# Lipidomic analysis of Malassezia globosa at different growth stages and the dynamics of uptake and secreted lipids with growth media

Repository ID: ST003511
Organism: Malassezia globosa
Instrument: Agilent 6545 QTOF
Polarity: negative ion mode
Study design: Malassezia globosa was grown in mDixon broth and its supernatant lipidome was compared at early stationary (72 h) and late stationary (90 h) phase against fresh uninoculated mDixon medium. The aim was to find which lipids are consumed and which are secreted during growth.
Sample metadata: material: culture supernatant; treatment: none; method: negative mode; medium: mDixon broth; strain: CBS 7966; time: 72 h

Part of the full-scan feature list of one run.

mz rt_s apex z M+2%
728.864 41 9.8e2 - -
622.947 41 1.5e3 - -
608.930 41 1.3e3 - -
1233.669 41 1.3e3 - -
846.892 41 1.2e3 - -
643.321 41 1.2e3 - -
731.371 41 1.1e3 - -
687.346 41 1.0e3 - -
695.897 41 1.0e3 - -
555.267 41 1.0e3 - -
742.878 41 1.0e3 - -
106.042 41 9.9e2 - -
774.905 41 9.8e2 - -
636.872 41 9.5e2 - -
1045.568 41 2.5e3 1 22
708.912 41 2.2e3 1 38
339.201 41 2.0e3 1 -
648.946 41 1.9e3 - -
634.929 41 1.9e3 1 35
1441.805 41 1.8e3 1 -
682.914 41 1.7e3 1 -
649.945 41 1.6e3 1 -
599.294 41 1.3e3 - -
938.886 41 1.2e3 1 75
662.872 41 1.2e3 - -
643.318 41 1.1e3 - -
460.272 41 9.5e2 - -
215.005 42 2.2e3 - -
668.897 42 1.6e3 - -
768.880 42 1.1e3 - -
719.372 42 9.6e2 1 -
832.967 42 9.2e2 - -
113.025 42 1.9e3 - -
274.972 42 1.6e3 - -
763.400 42 1.2e3 - -
131.035 42 1.1e3 - -
834.873 42 1.1e3 1 -
334.939 42 1.1e3 - -
860.871 42 9.7e2 - -
754.864 42 9.3e2 - -
109.041 42 2.0e3 - -
182.979 43 1.4e3 - -
182.988 43 1.4e3 - -
121.041 43 1.1e3 - -
199.022 43 1.9e3 - -
311.170 43 1.7e3 - -
157.012 43 1.5e3 - -
216.012 43 1.2e3 - -
233.044 43 1.1e3 - -
115.021 44 2.4e3 - -
158.975 44 9.5e2 - -
157.068 44 1.4e3 - -
305.121 44 1.1e3 - -
159.028 44 1.1e3 - -
173.082 44 1.5e3 - -
339.105 45 1.1e3 - -
179.015 45 1.0e3 - -
132.013 45 2.0e3 - -
178.016 45 1.1e3 - -
168.836 45 1.0e3 - -
170.833 45 1.1e3 - -
169.834 46 1.3e3 - -
135.005 46 1.1e3 - -
280.066 46 9.3e2 - -
279.067 46 1.2e3 - -
147.045 46 1.9e3 - -
622.946 46 1.3e3 1 -
339.329 46 9.5e2 - -
682.914 47 1.8e3 1 48
173.082 47 1.7e3 - -
172.830 47 1.4e3 - -
1309.724 47 1.2e3 - -
1397.775 47 1.0e3 - -
1178.650 47 1.0e3 - -
878.918 47 9.5e2 - -
166.059 47 1.5e3 - -
274.972 47 1.1e3 - -
243.124 47 1.1e3 - -
145.087 47 9.5e2 - -
708.913 48 1.9e3 1 52
107.025 48 1.7e3 - -
1353.751 48 1.4e3 1 26
648.946 48 1.2e3 1 29
694.897 48 9.2e2 - -
1221.674 48 1.6e3 - -
460.272 48 1.5e3 - -
287.045 48 1.2e3 - -
461.072 48 1.1e3 - -
348.955 48 2.4e3 - -
1177.645 48 1.5e3 - -
1265.697 48 1.4e3 - -
478.282 48 1.2e3 - -
768.879 48 1.0e3 1 -
125.097 49 2.5e3 - -
559.019 49 2.3e3 1 64
497.054 49 1.6e3 1 -
742.878 49 1.2e3 1 -
463.069 49 1.1e3 - -
453.287 49 1.2e3 - -
199.098 49 1.2e3 - -
436.012 49 2.0e3 - -
269.140 49 1.5e3 - -
385.005 49 1.2e3 - -
390.013 49 1.2e3 - -
391.010 50 1.7e3 - -
119.025 50 1.4e3 - -
770.320 50 1.2e3 - -
298.166 50 1.0e3 - -
374.001 50 2.5e3 - -
927.596 50 2.4e3 1 -
444.277 50 2.3e3 - -
348.003 50 2.3e3 - -
665.029 50 1.8e3 1 93
490.283 50 1.7e3 1 -
439.006 50 1.7e3 - -
360.977 50 1.7e3 - -
650.009 50 1.4e3 - -
434.021 50 1.3e3 - -
438.008 50 1.2e3 - -
393.007 50 1.2e3 - -
438.994 50 1.2e3 - -
237.052 50 1.1e3 - -
208.098 50 1.1e3 - -
421.002 50 1.1e3 - -
408.921 50 1.0e3 - -
183.103 50 2.5e3 - -
957.607 50 2.3e3 1 -
532.290 50 1.7e3 - -
794.302 50 1.6e3 1 79
483.113 50 1.5e3 - -
249.052 50 1.5e3 - -
346.005 50 1.4e3 - -
768.304 50 1.4e3 - -
378.992 50 1.0e3 - -
130.996 50 9.5e2 - -
419.246 50 9.3e2 - -
323.037 51 2.3e3 - -
488.105 51 2.0e3 - -
507.313 51 1.6e3 - -
169.124 51 1.4e3 - -
139.113 51 1.2e3 - -
722.927 51 1.1e3 - -
967.569 51 1.1e3 1 -
804.510 51 1.1e3 - -
214.145 51 9.5e2 - -
481.117 51 2.1e3 - -
776.481 51 1.8e3 1 -
1416.899 51 1.7e3 1 51
562.272 51 1.6e3 1 -
275.110 51 1.0e3 - -
273.114 51 1.6e3 - -
580.309 51 1.6e3 - -
578.313 51 1.5e3 - -
955.605 51 1.4e3 1 -
437.255 51 1.2e3 - -
696.929 51 1.2e3 1 -
605.319 51 9.8e2 - -
1438.880 51 9.3e2 1 -
578.296 52 2.1e3 - -
790.495 52 1.5e3 1 -
1432.870 52 1.3e3 1 45
604.317 52 1.2e3 - -
936.601 52 1.2e3 - -
579.311 52 1.1e3 - -
552.317 52 1.0e3 - -
273.171 52 2.2e3 - -
203.129 52 1.3e3 - -
177.017 52 1.0e3 - -
511.303 52 2.3e3 1 -
935.597 53 1.1e3 - -
933.583 53 1.3e3 1 -
216.133 53 1.3e3 - -
119.025 53 1.1e3 - -
271.156 53 2.3e3 - -
534.307 53 1.4e3 1 -
197.118 53 1.4e3 - -
943.627 54 1.7e3 1 -
533.311 54 1.2e3 - -
546.189 54 1.0e3 - -
242.141 54 9.7e2 - -
252.124 54 9.3e2 - -
560.286 54 2.4e3 1 -
925.616 54 2.3e3 1 43
868.559 54 2.1e3 1 -
242.176 54 2.0e3 - -
449.256 54 1.6e3 - -
287.187 54 1.6e3 - -
435.277 54 1.4e3 1 88
870.572 54 1.4e3 - -
324.182 54 1.3e3 - -
467.267 54 1.1e3 - -
297.171 54 1.0e3 - -
481.283 54 2.4e3 1 -
898.587 54 1.9e3 1 -
343.213 54 1.7e3 - -
353.201 54 1.7e3 - -
109.041 54 1.6e3 - -
520.294 54 1.5e3 - -
498.294 54 1.5e3 - -
881.579 54 1.4e3 1 -
